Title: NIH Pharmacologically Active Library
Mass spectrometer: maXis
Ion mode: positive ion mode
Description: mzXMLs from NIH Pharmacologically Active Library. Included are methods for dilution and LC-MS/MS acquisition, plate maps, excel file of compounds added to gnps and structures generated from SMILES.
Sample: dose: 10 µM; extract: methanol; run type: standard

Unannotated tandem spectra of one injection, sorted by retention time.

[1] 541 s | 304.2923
46.9045 <364>;
91.0543 <1000>;
145.0637 <379>;
158.0974 <343>;
162.0865 <350>;
171.1055 <286>;
195.1256 <286>;
210.1134 <300>;
212.2339 <500>;
213.2409 <336>;
219.1966 <200>;
230.1569 <343>;
234.1295 <229>;
247.2519 <93>;
256.1533 <279>;
261.1404 <143>;
263.9073 <186>;
264.1402 <221>;
275.1558 <279>;
276.1620 <64>;
287.1614 <314>;
289.1548 <329>;
290.1846 <322>;
293.3055 <36>;
302.2895 <329>;
304.2932 <279>

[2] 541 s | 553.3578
117.0951 <276>;
140.1155 <238>;
143.0808 <292>;
162.1118 <211>;
176.1435 <260>;
183.1109 <238>;
188.1084 <227>;
188.1466 <205>;
191.0599 <238>;
192.0765 <184>;
239.1693 <189>;
259.1084 <286>;
297.3322 <249>;
298.3429 <205>;
307.2036 <184>;
309.2688 <205>;
321.2485 <260>;
389.0714 <243>;
424.7356 <249>;
425.2115 <200>;
431.2125 <260>;
457.3250 <238>;
462.4213 <222>;
507.6691 <205>;
509.3722 <276>;
550.3347 <211>;
550.4224 <281>;
550.4894 <178>;
550.6255 <1000>;
551.3318 <357>;
551.3660 <346>;
551.4089 <195>;
551.4702 <205>;
551.6318 <573>

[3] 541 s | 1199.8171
219.1772 <37>;
369.2054 <32>;
537.3946 <1000>;
538.3975 <425>;
539.3972 <196>;
685.4438 <146>;
686.4277 <52>;
686.4390 <62>;
687.4424 <45>

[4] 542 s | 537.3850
146.0181 <174>;
369.2018 <1000>;
370.2115 <304>

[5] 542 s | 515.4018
81.0543 <56>;
89.0033 <189>;
90.9324 <62>;
104.9995 <219>;
106.0074 <63>;
115.0208 <354>;
116.0248 <101>;
133.0307 <52>;
133.0928 <65>;
134.0313 <55>;
143.0157 <1000>;
144.0212 <208>;
159.0798 <67>;
161.0275 <107>;
169.1038 <68>;
176.1565 <67>;
185.1309 <52>;
186.1342 <62>;
189.1743 <58>;
290.2860 <56>;
293.8406 <53>;
318.3189 <70>;
318.7878 <52>;
319.2428 <55>;
329.2130 <53>;
386.2337 <67>;
399.2420 <57>;
403.2049 <67>;
512.5044 <55>;
513.4146 <153>;
513.5107 <87>

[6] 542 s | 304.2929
91.0568 <227>;
108.1015 <250>;
123.0818 <233>;
145.0899 <198>;
166.0840 <267>;
174.0941 <186>;
184.0735 <221>;
184.1113 <134>;
202.1635 <186>;
205.1716 <221>;
212.2359 <1000>;
213.2362 <203>;
231.2056 <227>;
244.8943 <186>;
247.1014 <215>;
249.1519 <221>;
254.0961 <244>;
258.1350 <366>;
262.1413 <99>;
275.1438 <192>;
287.1442 <157>;
288.1907 <285>;
289.1748 <169>;
291.1582 <192>;
302.1622 <256>;
302.2867 <47>

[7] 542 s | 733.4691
117.0950 <525>;
163.1091 <606>;
179.1063 <455>;
189.0913 <1000>;
190.0938 <465>;
191.0680 <465>;
199.1074 <485>;
204.1067 <455>;
205.0832 <455>;
207.0998 <869>;
212.1144 <455>;
215.0698 <606>;
217.0798 <445>;
217.1619 <455>;
221.1219 <626>;
233.0871 <586>;
235.0956 <768>;
251.0830 <455>;
261.0718 <485>;
281.0986 <465>;
423.4398 <485>;
509.2375 <525>;
537.3845 <768>;
561.3454 <727>;
620.3009 <505>;
620.4036 <515>;
621.3258 <758>;
621.3593 <465>;
622.3932 <475>;
641.7683 <566>;
666.5743 <455>;
673.4670 <708>;
674.4437 <515>;
729.4990 <455>;
730.5272 <637>;
731.5597 <515>

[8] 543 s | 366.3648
55.9556 <419>;
105.0707 <1000>;
121.1024 <476>;
128.0553 <457>;
129.8930 <333>;
197.1282 <409>;
216.0224 <48>;
222.1145 <371>;
226.1611 <352>;
233.2256 <276>;
240.1735 <371>;
242.1486 <305>;
245.1155 <343>;
261.2623 <514>;
280.2050 <133>;
305.1345 <286>;
321.1518 <409>;
329.2744 <448>;
364.1794 <295>

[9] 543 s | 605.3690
94.0617 <243>;
110.1057 <137>;
122.0945 <128>;
125.1328 <226>;
131.0821 <208>;
149.1286 <203>;
249.1581 <146>;
258.1606 <190>;
260.1472 <181>;
318.7487 <212>;
339.2632 <137>;
345.2948 <195>;
345.3244 <155>;
355.0679 <181>;
384.2218 <164>;
401.3007 <230>;
443.4113 <142>;
453.2390 <173>;
477.3050 <128>;
483.3772 <208>;
495.2646 <173>;
517.3562 <173>;
527.4599 <150>;
532.4818 <164>;
536.8494 <159>;
537.3920 <1000>;
538.3980 <588>;
538.4601 <128>;
539.3912 <274>;
540.3831 <159>;
552.3162 <168>;
562.4000 <150>;
563.4498 <164>;
567.4353 <203>;
602.5185 <203>;
603.4094 <584>

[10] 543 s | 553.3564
96.0451 <137>;
105.0684 <126>;
108.0786 <172>;
120.0553 <176>;
122.0921 <183>;
123.0860 <141>;
133.1052 <252>;
153.1461 <164>;
162.1291 <149>;
165.0695 <156>;
189.1713 <168>;
199.0902 <137>;
235.1166 <145>;
235.1472 <134>;
235.7733 <187>;
266.1846 <225>;
281.0414 <183>;
284.2538 <156>;
298.3318 <321>;
311.2663 <137>;
312.3769 <134>;
313.1795 <145>;
338.7312 <141>;
355.0748 <164>;
419.2596 <153>;
431.9390 <164>;
459.2411 <160>;
465.2371 <149>;
473.2687 <160>;
515.3156 <176>;
550.4131 <198>;
550.6285 <1000>;
551.3594 <229>;
551.4170 <183>;
551.6261 <385>;
551.8102 <156>

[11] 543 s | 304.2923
44.9967 <153>;
57.0522 <196>;
91.0562 <476>;
92.0650 <95>;
95.8969 <146>;
117.0560 <120>;
142.0680 <215>;
147.1081 <113>;
172.1167 <189>;
175.0748 <120>;
181.1120 <175>;
204.1803 <73>;
205.1456 <47>;
212.2358 <1000>;
213.2392 <204>;
213.7725 <51>;
240.2163 <124>;
244.1345 <98>;
246.1320 <138>;
248.1628 <153>;
262.1183 <142>;
277.1444 <124>;
302.2862 <146>

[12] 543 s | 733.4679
161.0993 <355>;
164.1374 <363>;
187.0747 <355>;
199.1717 <379>;
205.0743 <411>;
217.0867 <427>;
219.1017 <387>;
233.0821 <871>;
233.1063 <435>;
235.1075 <460>;
245.1650 <452>;
261.0721 <694>;
279.0496 <411>;
279.0848 <1000>;
280.0904 <435>;
297.0981 <411>;
298.1066 <355>;
353.1669 <371>;
381.7594 <387>;
409.2134 <427>;
449.2239 <548>;
507.3013 <379>;
509.2879 <403>;
535.3185 <403>;
561.3338 <581>;
562.3462 <927>;
575.4019 <476>;
617.4564 <379>;
618.4186 <387>;
619.3740 <556>;
621.3709 <363>;
670.9483 <427>;
674.4594 <565>;
675.4101 <444>;
730.5072 <597>;
731.4114 <581>
